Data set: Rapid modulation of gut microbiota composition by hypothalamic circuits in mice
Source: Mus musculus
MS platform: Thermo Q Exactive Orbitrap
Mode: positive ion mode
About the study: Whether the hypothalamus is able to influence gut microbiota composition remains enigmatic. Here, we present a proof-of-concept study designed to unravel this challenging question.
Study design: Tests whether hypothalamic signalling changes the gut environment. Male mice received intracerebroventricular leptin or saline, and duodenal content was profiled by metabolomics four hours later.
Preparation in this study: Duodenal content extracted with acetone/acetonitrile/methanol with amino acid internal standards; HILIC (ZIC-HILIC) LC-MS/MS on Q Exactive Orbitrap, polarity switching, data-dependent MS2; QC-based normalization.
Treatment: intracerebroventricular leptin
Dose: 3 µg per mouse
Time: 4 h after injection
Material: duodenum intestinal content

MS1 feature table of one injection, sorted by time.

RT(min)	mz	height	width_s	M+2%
14.59	184.059	2.8e5	16	-
14.59	83.040	2.2e5	22	-
14.59	180.087	1.6e5	16	-
14.59	480.654	9.0e4	16	-
14.59	193.132	6.1e4	51	-
14.59	184.107	5.8e4	38	-
14.59	90.032	4.8e4	38	-
14.65	550.205	1.8e6	13	-
14.65	389.121	9.2e5	19	-
14.65	297.132	8.0e5	16	-
14.65	185.071	6.7e5	16	-
14.65	125.000	6.4e5	16	-
14.65	222.029	6.3e5	16	-
14.65	66.034	2.6e5	826	-
14.65	166.026	2.4e5	13	-
14.65	572.187	2.4e5	16	-
14.65	131.081	2.1e5	22	-
14.65	561.197	1.5e5	10	-
14.65	394.098	1.3e5	13	-
14.65	402.271	1.0e5	29	-
14.65	441.176	7.0e4	22	-
14.65	770.846	6.3e4	16	-
14.65	140.011	5.8e4	25	-
14.65	286.597	5.4e4	13	-
14.65	202.119	5.1e4	48	-
14.65	183.085	4.3e4	51	-
14.65	109.076	4.2e4	86	-
14.70	278.160	7.0e5	13	-
14.70	67.042	5.1e5	167	-
14.70	474.267	4.8e5	13	-
14.70	359.240	3.8e5	22	-
14.70	184.141	3.4e5	16	-
14.70	442.277	2.1e5	16	-
14.70	555.314	2.1e5	13	-
14.70	117.066	1.7e5	35	-
14.70	415.175	1.6e5	22	-
14.70	302.566	1.3e5	13	-
14.70	469.663	1.1e5	16	-
14.70	297.588	9.3e4	22	-
14.70	352.197	8.5e4	19	-
